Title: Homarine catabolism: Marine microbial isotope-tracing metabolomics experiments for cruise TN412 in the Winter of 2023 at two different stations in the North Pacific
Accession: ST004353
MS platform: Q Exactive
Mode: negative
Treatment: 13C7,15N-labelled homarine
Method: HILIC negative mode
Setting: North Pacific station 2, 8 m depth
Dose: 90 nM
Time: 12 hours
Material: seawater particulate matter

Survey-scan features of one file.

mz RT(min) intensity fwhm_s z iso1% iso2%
184.062 1.79 9.6e4 21 - - -
156.056 1.79 8.9e4 10 - - -
107.049 1.79 6.2e4 10 - - -
117.020 1.79 5.2e4 21 - - -
151.062 1.79 5.1e4 33 - - -
196.062 1.79 5.0e4 13 - - -
142.040 1.81 6.5e4 19 - - -
243.100 1.81 6.5e4 11 - - -
119.035 1.81 5.5e4 7 - - -
131.043 1.81 5.0e4 8 - - -
61.001 1.82 2.6e5 7 - - -
214.968 1.82 1.9e5 7 - - -
138.030 1.82 5.7e4 25 - - -
122.035 1.84 2.4e5 16 - - -
84.027 1.84 6.3e4 17 - - -
76.003 1.84 5.8e4 5 - - -
216.965 1.84 5.5e4 5 - - -
138.066 1.85 2.1e5 23 - - -
200.094 1.85 8.6e4 29 - - -
61.027 1.85 6.5e4 17 - - -
199.073 1.85 5.0e4 24 - - -
241.084 1.85 4.6e4 8 - - -
165.019 1.87 6.6e4 7 - - -
197.082 1.87 5.2e4 10 - - -
117.091 1.88 1.1e5 9 - - -
158.911 1.90 4.8e4 8 - - -
114.935 1.90 4.6e4 22 - - -
160.911 1.91 6.6e4 7 - - -
129.091 1.93 3.3e5 7 - - -
187.073 1.93 5.1e4 20 - - -
109.051 1.93 4.4e4 22 - - -
125.071 1.93 4.3e4 16 - - -
165.040 1.93 4.2e4 29 - - -
242.176 1.95 1.3e5 8 - - -
171.102 1.95 1.1e5 18 - - -
122.035 1.96 2.1e5 6 - - -
207.012 1.96 1.4e5 7 - - -
135.044 1.96 5.8e4 20 - - -
134.059 1.96 5.7e4 11 - - -
71.013 1.98 5.4e4 33 - - -
112.984 1.99 1.0e5 5 - - -
145.086 2.01 6.7e4 7 - - -
179.034 2.04 6.0e4 11 - - -
134.894 2.04 4.3e4 6 - - -
122.035 2.05 2.3e5 10 - - -
227.092 2.05 5.8e4 11 - - -
228.089 2.05 4.7e4 9 - - -
164.046 2.05 4.1e4 11 - - -
300.182 2.07 1.6e5 6 - - -
473.283 2.07 5.2e4 57 - - -
224.985 2.08 1.3e5 6 - - -
114.935 2.08 4.9e4 9 - - -
199.007 2.12 9.7e4 6 - - -
272.019 2.12 5.2e4 37 - - -
116.927 2.13 4.4e5 10 - - -
154.087 2.13 8.5e4 16 - - -
61.027 2.13 4.3e4 7 - - -
61.002 2.15 2.3e5 6 - - -
193.108 2.15 9.9e4 7 - - -
105.055 2.15 7.5e4 6 - - -
94.037 2.15 4.4e4 18 - - -
138.019 2.16 1.2e5 9 - - -
137.023 2.16 1.1e5 5 - - -
129.055 2.16 9.6e4 5 - - -
180.033 2.16 4.2e4 5 - - -
80.916 2.16 4.1e4 17 - - -
149.060 2.18 2.8e5 6 - - -
107.049 2.18 4.3e4 18 - - -
183.102 2.19 5.0e4 7 - - -
171.011 2.21 2.8e5 5 - - -
283.119 2.21 9.4e4 11 - - -
93.000 2.22 7.2e4 6 - - -
305.124 2.22 5.1e4 7 - - -
74.990 2.24 2.6e5 6 - - -
92.021 2.24 1.2e5 6 - - -
61.017 2.25 3.9e5 6 - - -
213.043 2.25 9.4e4 6 - - -
212.236 2.25 4.4e4 20 - - -
111.055 2.27 3.7e5 16 - - -
96.056 2.27 2.8e5 17 - - -
177.078 2.27 2.7e5 16 - - -
121.040 2.27 2.5e5 4 - - -
131.070 2.27 2.2e5 5 - - -
67.029 2.27 2.2e5 7 - - -
125.035 2.27 1.6e5 13 - - -
98.955 2.27 1.5e5 8 - - -
123.067 2.27 1.2e5 4 - - -
216.089 2.27 1.1e5 6 - - -
84.044 2.27 1.1e5 12 - - -
85.040 2.27 8.0e4 10 - - -
140.046 2.27 7.7e4 16 - - -
112.051 2.27 7.4e4 11 - - -
187.073 2.27 6.0e4 25 - - -
147.030 2.27 5.9e4 15 - - -
110.024 2.27 5.5e4 12 - - -
245.103 2.28 1.1e5 4 - - -
157.086 2.28 1.1e5 7 - - -
143.070 2.28 7.2e4 9 - - -
125.071 2.28 6.3e4 12 - - -
176.093 2.28 4.9e4 9 - - -
199.061 2.30 9.7e4 5 - - -
208.110 2.30 8.0e4 6 - - -
135.970 2.30 6.3e4 12 - - -
115.039 2.30 6.0e4 47 - - -
187.098 2.30 5.4e4 14 - - -
113.060 2.30 4.7e4 7 - - -
108.044 2.30 4.1e4 12 - - -
101.060 2.31 4.3e5 5 - - -
215.118 2.31 4.7e4 5 - - -
431.244 2.31 4.5e4 4 - - -
175.062 2.33 2.8e5 16 - - -
146.071 2.33 2.5e5 14 - - -
135.067 2.33 2.1e5 10 - - -
198.078 2.33 2.0e5 15 - - -
93.008 2.33 2.0e5 6 - - -
119.024 2.33 1.6e5 7 - - -
185.083 2.33 1.5e5 11 - - -
187.062 2.33 1.4e5 11 - - -
137.035 2.33 1.1e5 21 - - -
183.067 2.33 1.1e5 14 - - -
201.078 2.33 1.1e5 13 - - -
137.046 2.33 9.6e4 12 - - -
230.105 2.33 8.6e4 7 - - -
210.078 2.33 8.3e4 14 - - -
95.060 2.33 8.1e4 18 - - -
117.020 2.33 7.7e4 9 - - -
96.959 2.33 7.5e4 10 - - -
211.073 2.33 7.1e4 15 - - -
239.105 2.33 7.1e4 5 - - -
243.100 2.33 6.7e4 15 - - -
201.089 2.33 6.7e4 11 - - -
200.057 2.33 6.4e4 11 - - -
178.073 2.33 6.3e4 9 - - -
71.013 2.33 6.3e4 20 - - -
196.062 2.33 6.1e4 26 - - -
159.030 2.33 6.0e4 10 - - -
169.051 2.33 5.8e4 18 - - -
107.060 2.33 5.6e4 7 - - -
146.054 2.33 5.2e4 20 - - -
149.082 2.33 5.0e4 15 - - -
146.046 2.33 4.9e4 9 - - -
112.039 2.33 4.7e4 20 - - -
197.083 2.33 4.7e4 10 - - -
255.100 2.33 4.7e4 9 - - -
99.055 2.33 4.4e4 7 - - -
189.078 2.34 1.8e5 17 - - -
161.046 2.34 1.3e5 9 - - -
174.078 2.34 1.2e5 13 - - -
178.062 2.34 6.5e4 10 - - -
199.073 2.34 5.9e4 8 - - -
143.035 2.34 5.0e4 14 - - -
107.024 2.36 3.0e5 15 - - -
90.009 2.36 3.0e5 13 - - -
186.078 2.36 2.6e5 15 - - -
210.059 2.36 2.5e5 22 - - -
172.062 2.36 2.2e5 6 - - -
226.054 2.36 1.8e5 15 - - -
161.082 2.36 1.8e5 13 - - -
141.000 2.36 1.5e5 22 - - -
146.035 2.36 1.3e5 10 - - -
249.970 2.36 1.2e5 273 - - -
203.093 2.36 1.0e5 15 - - -
164.082 2.36 9.1e4 17 - - -
93.019 2.36 9.1e4 5 - - -
112.998 2.36 9.0e4 7 - - -
122.071 2.36 8.8e4 15 - - -
158.072 2.36 8.1e4 15 - - -
191.057 2.36 7.4e4 8 - - -
123.019 2.36 7.2e4 15 - - -
155.036 2.36 6.8e4 8 - - -
142.040 2.36 6.2e4 14 - - -
188.057 2.36 6.1e4 9 - - -
228.070 2.36 6.1e4 7 - - -
229.084 2.36 5.1e4 7 - - -
99.925 2.36 4.2e4 45 - - -
134.035 2.37 4.6e5 16 - - -
163.062 2.37 4.5e5 14 - - -
123.055 2.37 4.5e5 17 - - -
124.051 2.37 4.1e5 6 - - -
122.035 2.37 4.1e5 14 - - -
110.035 2.37 3.7e5 15 - - -
65.997 2.37 3.6e5 7 - - -
147.067 2.37 3.5e5 15 - - -
95.024 2.37 3.4e5 9 - - -
162.067 2.37 2.7e5 8 - - -
138.066 2.37 2.6e5 15 - - -
144.056 2.37 2.5e5 16 - - -
108.019 2.37 2.3e5 13 - - -
97.040 2.37 2.3e5 12 - - -
173.083 2.37 2.2e5 16 - - -
149.046 2.37 2.1e5 13 - - -
108.056 2.37 2.0e5 13 - - -
69.008 2.37 1.8e5 9 - - -
98.024 2.37 1.8e5 12 - - -
116.024 2.37 1.7e5 7 - - -
134.071 2.37 1.7e5 17 - - -
111.019 2.37 1.6e5 9 - - -
162.078 2.37 1.6e5 11 - - -
76.987 2.37 1.5e5 14 - - -
114.019 2.37 1.4e5 5 - - -
84.019 2.37 1.3e5 16 - - -
202.073 2.37 1.3e5 9 - - -
160.051 2.37 1.3e5 14 - - -
100.039 2.37 1.3e5 6 - - -
135.055 2.37 1.2e5 11 - - -
200.094 2.37 1.2e5 17 - - -
104.024 2.37 1.2e5 7 - - -
135.030 2.37 1.2e5 8 - - -
158.046 2.37 1.1e5 8 - - -
166.062 2.37 1.0e5 10 - - -
165.077 2.37 1.0e5 11 - - -
117.045 2.37 9.9e4 10 - - -
138.030 2.37 8.8e4 21 - - -
94.040 2.37 8.7e4 13 - - -
139.050 2.37 8.5e4 7 - - -
79.029 2.37 8.4e4 19 - - -
204.089 2.37 8.0e4 11 - - -
164.046 2.37 7.8e4 10 - - -
228.089 2.37 7.7e4 11 - - -
184.007 2.37 7.4e4 16 - - -
93.045 2.37 7.0e4 11 - - -
72.008 2.37 5.9e4 12 - - -
94.004 2.37 5.6e4 15 - - -
147.055 2.37 5.5e4 10 - - -
205.073 2.37 5.1e4 12 - - -
180.077 2.37 4.5e4 15 - - -
249.977 2.39 3.7e5 448 - - -
61.001 2.39 2.2e5 9 - - -
80.011 2.39 2.1e5 98 - - -
209.045 2.39 1.8e5 10 - - -
152.046 2.39 9.0e4 8 - - -
96.008 2.39 8.7e4 17 - - -
237.089 2.39 5.2e4 7 - - -
169.098 2.41 1.6e5 69 - - -
265.129 2.41 8.8e4 9 - - -
212.132 2.47 6.1e4 91 - - -
199.170 2.47 5.8e4 33 - - -
293.176 2.47 5.1e4 10 - - -
93.018 2.47 4.4e4 14 - - -
824.726 2.48 5.6e4 20 - - -
213.074 2.51 2.4e5 6 - - -
94.029 2.53 1.3e5 19 - - -
61.036 2.53 8.2e4 13 - - -
377.983 2.53 5.2e4 21 - - -
283.630 2.53 4.4e4 35 - - -
61.037 2.53 4.4e4 5 - - -
115.050 2.53 4.3e4 5 - - -
211.278 2.56 5.2e4 65 - - -
212.876 2.56 5.0e4 72 - - -
109.051 2.56 4.9e4 9 - - -
268.925 2.57 4.8e4 50 - - -
417.976 2.57 4.2e4 6 - - -
61.003 2.59 1.4e5 4 - - -
162.902 2.59 4.9e4 8 - - -
116.927 2.60 4.6e5 87 - - -
142.040 2.60 4.8e4 7 - - -
88.039 2.64 4.7e4 47 - - -
151.039 2.64 4.2e4 29 - - -
199.073 2.65 4.6e4 9 - - -
226.979 2.65 4.2e4 9 - - -
239.140 2.68 7.1e4 99 - - -
213.074 2.71 1.9e5 9 - - -
214.080 2.73 1.7e5 34 - - -
206.046 2.74 1.0e5 139 - - -
170.996 2.77 6.4e4 62 - - -
417.976 2.79 4.6e4 16 - - -
122.035 2.80 4.6e5 8 - - -
61.017 2.80 3.7e5 5 - - -
61.002 2.80 1.7e5 5 - - -
135.067 2.80 1.6e5 13 - - -
148.062 2.80 1.1e5 18 - - -
112.039 2.80 6.7e4 14 - - -
193.073 2.80 5.8e4 8 - - -
230.105 2.80 5.4e4 9 - - -
165.040 2.80 4.3e4 25 - - -
211.912 2.82 9.5e4 9 - - -
212.235 2.82 5.5e4 6 - - -
61.017 2.83 2.6e5 7 - - -
141.001 2.83 1.0e5 59 - - -
87.008 2.83 5.2e4 43 - - -
159.030 2.83 4.3e4 30 - - -
179.057 2.85 5.4e4 5 - - -
146.054 2.85 4.8e4 6 - - -
115.050 2.85 4.7e4 8 - - -
154.998 2.85 4.1e4 13 - - -
134.071 2.87 1.8e5 13 - - -
76.987 2.87 1.6e5 7 - - -
99.055 2.87 5.3e4 15 - - -
201.089 2.87 4.6e4 16 - - -
116.034 2.87 4.2e4 5 - - -
114.935 2.88 6.5e4 21 - - -
156.996 2.88 4.2e4 17 - - -
184.967 2.90 4.5e4 12 - - -
61.003 2.94 7.6e4 6 - - -
337.906 2.94 7.1e4 17 - - -
311.169 2.94 4.5e4 30 - - -
116.933 2.97 5.2e4 17 - - -
145.983 2.97 4.3e4 9 - - -
114.935 2.99 8.5e4 6 - - -
178.062 2.99 7.0e4 24 - - -
110.071 2.99 4.9e4 30 - - -
199.170 2.99 4.9e4 77 - - -
93.019 2.99 4.3e4 17 - - -
272.019 3.03 5.4e4 30 - - -
184.007 3.03 4.6e4 65 - - -
212.017 3.05 4.6e4 82 - - -
69.008 3.06 2.4e5 17 - - -
98.035 3.06 1.5e5 13 - - -
84.019 3.06 1.4e5 15 - - -
113.035 3.06 1.4e5 16 - - -
114.019 3.06 1.4e5 20 - - -
94.040 3.06 1.3e5 17 - - -
139.050 3.06 1.3e5 13 - - -
72.992 3.06 1.2e5 6 - - -
179.057 3.06 1.1e5 6 - - -
112.039 3.06 9.3e4 8 - - -
164.046 3.06 8.8e4 13 - - -
154.061 3.06 8.8e4 9 - - -
126.066 3.06 8.4e4 6 - - -
112.051 3.06 8.0e4 15 - - -
123.030 3.06 6.1e4 15 - - -
151.050 3.06 5.8e4 15 - - -
205.073 3.06 5.7e4 17 - - -
115.050 3.06 5.6e4 20 - - -
200.057 3.06 5.6e4 26 - - -
176.093 3.06 5.6e4 14 - - -
97.003 3.06 5.0e4 18 - - -
99.055 3.06 4.5e4 17 - - -
128.034 3.06 4.2e4 7 - - -
152.046 3.08 1.1e5 13 - - -
121.028 3.10 2.7e5 50 - - -
150.030 3.10 7.3e4 21 - - -
61.027 3.10 6.5e4 28 - - -
110.024 3.10 6.1e4 24 - - -
193.073 3.10 5.2e4 21 - - -
108.056 3.11 2.9e5 7 - - -
117.045 3.11 1.2e5 16 - - -
110.043 3.11 1.2e5 22 - - -
158.072 3.11 1.2e5 16 - - -
123.019 3.11 9.1e4 16 - - -
174.067 3.11 9.1e4 17 - - -
237.089 3.11 8.9e4 11 - - -
187.073 3.11 8.8e4 12 - - -
201.089 3.11 8.0e4 16 - - -
228.089 3.11 7.0e4 20 - - -
255.100 3.11 6.3e4 17 - - -
170.047 3.11 6.3e4 18 - - -
131.060 3.11 6.3e4 11 - - -
218.105 3.11 6.1e4 13 - - -
103.029 3.11 5.7e4 11 - - -
165.041 3.11 5.6e4 5 - - -
229.084 3.11 5.5e4 18 - - -
251.105 3.11 4.8e4 11 - - -
172.051 3.11 4.7e4 7 - - -
126.030 3.11 4.5e4 17 - - -
137.071 3.11 4.4e4 8 - - -
108.039 3.13 1.2e5 15 - - -
61.037 3.16 4.4e4 10 - - -
84.044 3.17 1.2e5 14 - - -
119.035 3.17 7.4e4 9 - - -
61.004 3.17 6.5e4 4 - - -
230.105 3.17 6.2e4 20 - - -
141.066 3.17 5.7e4 10 - - -
180.077 3.17 4.5e4 6 - - -
80.916 3.17 4.2e4 7 - - -
97.040 3.19 2.8e5 13 - - -
125.035 3.19 2.4e5 17 - - -
162.078 3.19 1.7e5 17 - - -
160.051 3.19 1.6e5 16 - - -
161.046 3.19 1.4e5 18 - - -
225.089 3.19 1.2e5 15 - - -
149.082 3.19 7.6e4 15 - - -
227.105 3.19 7.4e4 14 - - -
215.069 3.19 4.5e4 8 - - -
122.035 3.20 4.5e5 16 - - -
90.009 3.20 3.9e5 13 - - -
146.071 3.20 3.9e5 10 - - -
107.024 3.20 3.8e5 17 - - -
162.067 3.20 3.4e5 12 - - -
138.066 3.20 3.1e5 13 - - -
121.040 3.20 3.0e5 12 - - -
144.056 3.20 2.9e5 10 - - -
172.062 3.20 2.9e5 13 - - -
89.013 3.20 2.8e5 10 - - -
108.019 3.20 2.8e5 13 - - -
173.083 3.20 2.7e5 13 - - -
149.046 3.20 2.6e5 15 - - -
198.078 3.20 2.5e5 13 - - -
119.060 3.20 2.2e5 11 - - -
135.067 3.20 2.2e5 17 - - -
93.008 3.20 1.9e5 19 - - -
190.073 3.20 1.9e5 14 - - -
111.019 3.20 1.8e5 20 - - -
164.082 3.20 1.6e5 6 - - -
123.067 3.20 1.6e5 10 - - -
160.062 3.20 1.5e5 15 - - -
183.067 3.20 1.5e5 12 - - -
202.073 3.20 1.5e5 6 - - -
184.062 3.20 1.5e5 14 - - -
156.056 3.20 1.4e5 17 - - -
